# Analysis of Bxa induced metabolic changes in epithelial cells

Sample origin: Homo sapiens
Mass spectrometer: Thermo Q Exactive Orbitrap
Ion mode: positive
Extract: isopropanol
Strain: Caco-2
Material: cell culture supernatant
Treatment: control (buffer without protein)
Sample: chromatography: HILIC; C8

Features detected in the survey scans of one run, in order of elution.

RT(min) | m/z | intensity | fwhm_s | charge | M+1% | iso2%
5.24 | 198.076 | 2.1e4 | 23 | - | - | -
5.24 | 228.069 | 2.0e4 | 57 | - | - | -
5.25 | 131.930 | 4.4e4 | 39 | - | - | -
5.26 | 233.063 | 7.0e4 | 9 | 1 | 10 | -
5.26 | 576.535 | 7.0e4 | 17 | 1 | 44 | -
5.26 | 438.379 | 5.3e4 | 54 | - | - | -
5.26 | 244.191 | 4.1e4 | 34 | 1 | 19 | -
5.26 | 271.093 | 4.0e4 | 6 | - | - | -
5.26 | 152.071 | 1.8e4 | 30 | - | - | -
5.27 | 466.317 | 3.7e4 | 6 | 1 | 34 | -
5.27 | 226.180 | 3.5e4 | 35 | - | - | -
5.27 | 680.481 | 2.1e4 | 31 | - | - | -
5.27 | 384.115 | 7.6e4 | 9 | - | - | -
5.27 | 455.346 | 2.1e4 | 5 | 2 | 70 | -
5.27 | 166.097 | 1.8e4 | 42 | - | - | -
5.28 | 163.133 | 1.1e5 | 48 | - | - | -
5.28 | 257.113 | 1.5e5 | 6 | - | - | -
5.28 | 125.071 | 2.4e4 | 32 | - | - | -
5.29 | 338.212 | 5.4e4 | 3 | 1 | 26 | -
5.30 | 212.103 | 1.9e4 | 6 | - | - | -
5.30 | 452.395 | 1.9e4 | 46 | - | - | -
5.31 | 228.196 | 1.6e5 | 40 | 1 | 15 | -
5.31 | 399.251 | 8.5e4 | 42 | 1 | 22 | -
5.31 | 505.390 | 7.3e4 | 4 | 2 | 60 | -
5.31 | 448.338 | 4.0e4 | 10 | - | - | -
5.31 | 709.515 | 2.0e4 | 19 | 1 | 27 | -
5.31 | 200.972 | 2.1e4 | 54 | - | - | -
5.31 | 258.117 | 1.9e4 | 5 | - | - | -
5.32 | 281.096 | 5.1e4 | 7 | 1 | 16 | -
5.32 | 448.840 | 2.2e4 | 11 | - | - | -
5.32 | 227.175 | 2.0e4 | 5 | - | - | -
5.33 | 550.629 | 7.8e4 | 5 | 1 | 43 | 11
5.34 | 273.254 | 3.2e4 | 30 | - | - | -
5.34 | 209.154 | 1.8e4 | 33 | - | - | -
5.34 | 522.598 | 2.1e4 | 4 | 1 | 47 | -
5.35 | 265.004 | 2.6e4 | 44 | - | - | -
5.35 | 394.353 | 1.9e4 | 44 | - | - | -
5.35 | 199.180 | 1.8e4 | 42 | - | - | -
5.36 | 296.046 | 4.7e4 | 30 | - | - | -
5.36 | 320.097 | 3.2e4 | 5 | - | - | -
